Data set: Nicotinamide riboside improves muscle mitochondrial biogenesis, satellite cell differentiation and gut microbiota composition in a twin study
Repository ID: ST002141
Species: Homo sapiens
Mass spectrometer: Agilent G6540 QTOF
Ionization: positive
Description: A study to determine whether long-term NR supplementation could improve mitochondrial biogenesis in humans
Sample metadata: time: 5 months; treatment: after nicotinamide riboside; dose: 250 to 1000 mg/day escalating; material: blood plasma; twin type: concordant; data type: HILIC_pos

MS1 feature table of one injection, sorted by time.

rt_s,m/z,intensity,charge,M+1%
214,1012.073,4.6e2,-,-
214,199.180,4.5e2,-,-
214,239.083,4.5e2,-,-
214,258.100,4.4e2,-,-
214,292.901,4.1e2,-,-
214,768.303,4.1e2,-,-
214,498.398,3.8e2,-,-
214,746.561,3.7e2,-,-
215,452.394,2.1e3,-,-
215,322.715,7.1e2,-,-
215,243.134,6.7e2,-,-
215,992.093,6.4e2,-,-
215,396.649,5.7e2,-,-
215,1006.078,5.7e2,-,-
215,817.713,5.1e2,-,-
215,546.504,4.7e2,-,-
215,821.706,4.6e2,-,-
215,692.376,4.3e2,-,-
215,504.206,4.2e2,-,-
216,246.784,1.0e3,-,-
216,675.676,7.1e2,1,46
216,618.443,4.6e2,-,-
216,759.570,4.6e2,-,-
216,145.097,4.3e2,-,-
216,688.520,4.2e2,-,-
216,171.149,4.1e2,-,-
216,115.061,3.7e2,-,-
216,136.111,1.3e3,-,-
216,408.179,7.7e2,-,-
216,394.650,7.6e2,-,-
216,302.125,5.3e2,-,-
216,275.092,5.0e2,-,-
216,237.230,4.8e2,-,-
216,474.573,4.2e2,-,-
216,290.107,4.0e2,-,-
217,318.720,9.6e2,-,-
217,346.133,6.7e2,-,-
217,288.229,5.0e2,-,-
217,525.140,4.9e2,-,-
217,162.076,4.7e2,-,-
217,842.637,4.3e2,-,-
217,410.349,4.2e2,-,-
217,239.149,9.5e2,-,-
217,468.580,8.2e2,-,-
217,244.786,6.0e2,-,-
217,440.387,4.6e2,-,-
217,815.715,4.6e2,-,-
218,195.185,8.9e2,-,-
218,199.129,8.2e2,-,-
218,323.053,7.9e2,-,-
218,659.515,5.7e2,-,-
218,224.130,5.5e2,-,-
218,229.199,5.0e2,-,-
218,798.780,4.2e2,-,-
219,375.097,7.9e2,-,-
219,396.645,5.7e2,-,-
219,234.223,4.7e2,-,-
219,454.603,4.4e2,-,-
219,976.124,4.4e2,-,-
219,369.384,4.4e2,-,-
219,377.326,1.2e3,-,-
219,222.114,6.7e2,-,-
219,305.046,5.1e2,-,-
219,155.117,4.1e2,-,-
219,208.170,3.9e2,-,-
220,409.371,9.2e2,-,-
220,585.473,6.1e2,-,-
220,279.030,5.4e2,-,-
220,252.208,4.2e2,-,-
220,542.514,4.2e2,-,-
220,115.087,3.8e2,-,-
221,196.023,1.4e3,-,-
221,226.159,1.2e3,-,-
221,122.081,1.0e3,-,-
221,243.208,4.5e2,-,-
221,193.142,4.5e2,-,-
221,473.133,4.5e2,-,-
221,664.457,1.2e3,-,-
221,244.191,1.1e3,-,-
221,322.287,6.3e2,-,-
221,272.231,5.1e2,-,-
221,585.355,4.6e2,-,-
221,346.071,4.2e2,-,-
222,273.049,1.8e3,-,-
222,131.118,1.4e3,-,-
222,497.424,7.9e2,-,-
222,375.098,6.7e2,-,-
222,391.344,6.3e2,-,-
222,350.112,5.5e2,-,-
222,836.640,4.9e2,-,-
222,251.183,4.3e2,-,-
222,153.138,3.9e2,-,-
222,308.294,1.6e3,-,-
222,557.448,7.9e2,-,-
222,318.719,6.1e2,-,-
222,402.097,5.0e2,-,-
222,181.170,4.0e2,-,-
223,600.468,1.0e3,1,49
223,212.142,9.2e2,-,-
223,139.050,5.2e2,-,-
223,452.608,4.5e2,-,-
223,331.060,4.1e2,-,-
223,195.150,3.9e2,-,-
224,453.397,7.8e2,-,-
224,565.569,6.2e2,-,-
224,484.407,5.8e2,-,-
224,114.091,5.6e2,-,-
224,469.393,8.6e2,-,-
224,285.298,7.3e2,-,-
224,378.323,6.6e2,-,-
224,365.348,4.2e2,-,-
225,584.473,1.1e3,-,-
225,286.129,1.4e3,-,-
225,658.509,8.4e2,-,-
225,383.381,7.8e2,-,-
225,202.917,6.5e2,-,-
225,381.341,6.2e2,-,-
225,181.133,5.6e2,-,-
225,358.093,4.8e2,-,-
225,485.179,4.7e2,-,-
225,322.715,4.7e2,-,-
226,114.055,7.9e2,-,-
226,147.048,5.7e2,-,-
226,257.222,5.4e2,-,-
227,384.347,1.2e3,1,27
227,356.077,4.8e2,-,-
227,319.284,4.1e2,-,-
227,248.781,4.0e2,-,-
227,746.562,3.8e2,-,-
227,380.337,1.7e3,-,-
227,336.312,1.0e3,-,-
227,96.922,8.8e2,-,-
227,707.491,7.9e2,-,-
227,281.089,5.7e2,-,-
227,272.234,5.3e2,-,-
227,172.097,5.0e2,-,-
227,300.202,4.7e2,-,-
227,347.311,4.3e2,-,-
228,234.221,7.7e2,-,-
228,282.280,6.5e2,-,-
228,226.176,5.8e2,-,-
228,383.388,4.3e2,-,-
228,98.919,4.1e2,-,-
228,313.327,4.0e2,-,-
228,243.288,1.1e3,-,-
228,428.383,5.8e2,-,-
228,208.134,4.0e2,-,-
229,428.387,7.3e2,-,-
229,164.074,7.1e2,-,-
229,322.283,6.9e2,-,-
229,174.124,3.9e2,-,-
230,483.408,1.4e3,-,-
230,262.253,5.7e2,-,-
230,172.851,4.6e2,-,-
230,133.103,3.8e2,-,-
230,496.420,2.0e3,-,-
230,364.341,1.7e3,-,-
230,395.356,1.1e3,-,-
230,702.536,6.2e2,-,-
230,496.339,4.1e2,-,-
231,146.112,1.9e3,-,-
231,182.058,8.8e2,-,-
231,349.294,3.8e2,-,-
231,422.302,3.7e2,-,-
232,425.365,7.5e2,-,-
232,538.538,5.1e2,-,-
232,528.433,4.4e2,-,-
232,466.290,4.3e2,-,-
232,288.290,2.1e3,1,29
232,571.460,9.6e2,1,31
232,658.509,9.1e2,-,-
232,166.085,5.9e2,-,-
232,557.445,5.8e2,-,-
232,237.233,5.7e2,-,-
232,243.207,5.1e2,-,-
232,111.091,4.4e2,-,-
233,202.156,8.2e2,-,-
233,181.170,4.6e2,-,-
233,688.523,4.1e2,-,-
233,410.351,4.1e2,-,-
233,366.320,4.0e2,-,-
233,540.446,1.5e3,-,-
233,336.317,8.5e2,-,-
233,628.497,8.3e2,-,-
233,174.126,4.7e2,-,-
233,454.374,4.7e2,-,-
234,556.442,1.6e3,-,-
234,203.064,8.0e2,-,-
234,363.310,7.5e2,-,-
234,157.133,6.3e2,-,-
235,512.416,2.1e3,-,-
235,312.326,1.1e3,-,-
235,396.355,5.6e2,-,-
235,422.346,4.2e2,-,-
235,188.138,4.0e2,-,-
235,229.198,7.0e2,-,-
235,113.107,5.7e2,-,-
235,659.513,4.9e2,-,-
235,223.151,4.3e2,-,-
235,131.162,4.0e2,-,-
